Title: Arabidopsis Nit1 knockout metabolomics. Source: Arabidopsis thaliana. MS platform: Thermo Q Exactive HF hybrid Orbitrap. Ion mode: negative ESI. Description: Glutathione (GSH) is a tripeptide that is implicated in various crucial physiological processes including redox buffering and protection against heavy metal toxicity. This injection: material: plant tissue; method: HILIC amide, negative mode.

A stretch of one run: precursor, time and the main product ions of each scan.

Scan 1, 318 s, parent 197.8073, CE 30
61.9870[2]
160.8413[26]
162.8383[67]
197.8075[100]

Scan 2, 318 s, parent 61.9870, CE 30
61.9870[100]

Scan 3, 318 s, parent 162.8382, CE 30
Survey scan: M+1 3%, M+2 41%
59.0124[3]
61.9870[1]
87.9923[1]
141.9290[1]
162.8384[100]

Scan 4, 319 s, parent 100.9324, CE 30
59.0127[7]
71.0126[6]
73.0283[9]
100.9323[100]

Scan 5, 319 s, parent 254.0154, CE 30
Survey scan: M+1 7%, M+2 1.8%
61.9870[100]

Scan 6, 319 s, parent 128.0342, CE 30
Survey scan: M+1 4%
82.0286[2]
128.0343[100]

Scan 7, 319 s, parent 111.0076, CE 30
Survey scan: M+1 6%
55.0176[25]
83.0126[100]
94.6551[2]
111.0074[20]

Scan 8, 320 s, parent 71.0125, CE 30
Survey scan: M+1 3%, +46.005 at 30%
53.0019[12]
65.9867[1]
68.9969[5]
71.0126[100]

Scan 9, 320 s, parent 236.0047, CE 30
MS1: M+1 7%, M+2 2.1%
61.9870[100]
142.9976[9]

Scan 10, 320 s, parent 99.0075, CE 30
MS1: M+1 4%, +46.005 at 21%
53.0019[2]
71.0126[100]
99.0076[11]

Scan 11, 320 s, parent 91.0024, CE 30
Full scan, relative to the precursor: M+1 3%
61.8043[91]
64.8806[97]
80.2632[100]

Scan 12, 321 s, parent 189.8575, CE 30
61.9870[15]
143.8643[100]
161.8750[53]
189.8576[16]

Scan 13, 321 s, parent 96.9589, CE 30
78.9578[2]
79.9561[6]
96.9589[100]

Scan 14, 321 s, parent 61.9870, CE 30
61.9870[100]

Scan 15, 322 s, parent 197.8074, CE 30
160.8413[30]
162.8383[85]
197.8075[100]

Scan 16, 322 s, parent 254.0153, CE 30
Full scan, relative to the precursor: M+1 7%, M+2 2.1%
61.9870[100]

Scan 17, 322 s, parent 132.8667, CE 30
64.9181[1]
71.0125[1]
115.0025[4]
123.9197[1]
132.8668[100]

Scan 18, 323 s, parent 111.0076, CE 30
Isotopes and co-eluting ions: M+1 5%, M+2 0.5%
55.0176[25]
79.8813[2]
83.0126[100]
111.0074[21]

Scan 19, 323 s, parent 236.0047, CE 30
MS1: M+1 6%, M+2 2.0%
61.9870[100]
142.9977[11]

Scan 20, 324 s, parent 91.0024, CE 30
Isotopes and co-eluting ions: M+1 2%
71.3779[100]
77.0274[99]

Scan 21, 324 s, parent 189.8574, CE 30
61.9870[16]
143.8642[100]
161.8749[51]
189.8574[15]

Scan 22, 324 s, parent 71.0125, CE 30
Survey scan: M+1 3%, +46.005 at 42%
53.0020[10]
55.7097[1]
68.9967[2]
71.0125[100]

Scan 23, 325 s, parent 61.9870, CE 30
61.9870[100]

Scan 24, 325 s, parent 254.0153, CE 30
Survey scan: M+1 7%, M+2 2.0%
61.9870[100]

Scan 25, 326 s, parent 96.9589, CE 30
78.9578[3]
79.9561[6]
83.0477[1]
96.9589[100]

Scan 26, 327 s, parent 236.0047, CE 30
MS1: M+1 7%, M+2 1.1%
61.9870[100]
142.9976[10]

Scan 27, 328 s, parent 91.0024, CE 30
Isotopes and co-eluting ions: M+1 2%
54.0937[80]
62.5871[85]
71.3161[94]
72.5578[100]

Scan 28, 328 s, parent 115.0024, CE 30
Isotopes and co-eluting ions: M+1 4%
55.6005[5]
62.8779[5]
71.0126[100]
102.7321[5]
115.0025[8]

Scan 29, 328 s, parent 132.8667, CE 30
71.0125[61]
72.9918[13]
89.0232[7]
115.0025[100]
132.8668[32]

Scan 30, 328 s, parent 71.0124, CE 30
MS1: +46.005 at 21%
53.0020[10]
55.3732[2]
68.9970[4]
71.0126[100]

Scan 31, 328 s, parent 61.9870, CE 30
61.9870[100]

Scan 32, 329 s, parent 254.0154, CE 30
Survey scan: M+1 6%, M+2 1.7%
61.9870[100]
213.1585[2]

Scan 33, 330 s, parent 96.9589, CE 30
78.9578[1]
79.9561[6]
96.9589[100]

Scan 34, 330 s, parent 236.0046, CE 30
61.9870[100]
142.9975[11]

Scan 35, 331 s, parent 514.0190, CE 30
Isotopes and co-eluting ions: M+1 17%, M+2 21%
74.9897[5]
95.9511[6]
96.9589[52]
192.0518[79]
241.0023[43]
259.0132[39]
274.9901[6]
434.0623[100]

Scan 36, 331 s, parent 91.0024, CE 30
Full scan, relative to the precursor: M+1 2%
67.5775[73]
69.3837[68]
76.8492[100]

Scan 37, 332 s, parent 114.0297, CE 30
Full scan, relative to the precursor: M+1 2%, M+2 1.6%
59.0237[10]
71.0238[29]
73.0497[1]
114.0297[100]

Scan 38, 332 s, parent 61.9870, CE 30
61.9870[100]

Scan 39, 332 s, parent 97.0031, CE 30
78.9578[7]
79.9561[55]
97.0031[100]

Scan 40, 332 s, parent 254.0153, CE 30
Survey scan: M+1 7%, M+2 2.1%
61.9870[100]

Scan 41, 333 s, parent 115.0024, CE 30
71.0126[100]
106.0742[7]

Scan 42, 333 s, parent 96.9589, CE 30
57.9929[3]
78.9578[27]
79.9564[5]
96.9589[100]

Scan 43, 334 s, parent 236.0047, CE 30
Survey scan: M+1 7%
61.9870[100]
142.9977[11]

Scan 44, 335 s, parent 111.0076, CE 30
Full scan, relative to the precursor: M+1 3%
55.0175[29]
69.0524[4]
76.9894[4]
83.0126[100]
111.0079[24]

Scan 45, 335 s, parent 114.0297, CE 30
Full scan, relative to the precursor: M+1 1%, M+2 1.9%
59.0239[9]
71.0238[32]
114.0298[100]

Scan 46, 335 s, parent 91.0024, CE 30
61.6940[90]
72.2517[100]
87.4028[99]

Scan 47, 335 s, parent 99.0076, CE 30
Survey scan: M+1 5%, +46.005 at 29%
71.0125[100]
99.0073[11]

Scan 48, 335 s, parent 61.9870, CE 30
61.9870[100]

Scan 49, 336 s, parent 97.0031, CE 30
53.2210[6]
56.2678[6]
78.9577[57]
97.0032[100]

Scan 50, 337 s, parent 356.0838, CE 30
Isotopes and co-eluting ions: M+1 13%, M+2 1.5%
61.9870[100]

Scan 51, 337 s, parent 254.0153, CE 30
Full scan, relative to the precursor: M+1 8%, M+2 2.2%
61.9870[100]
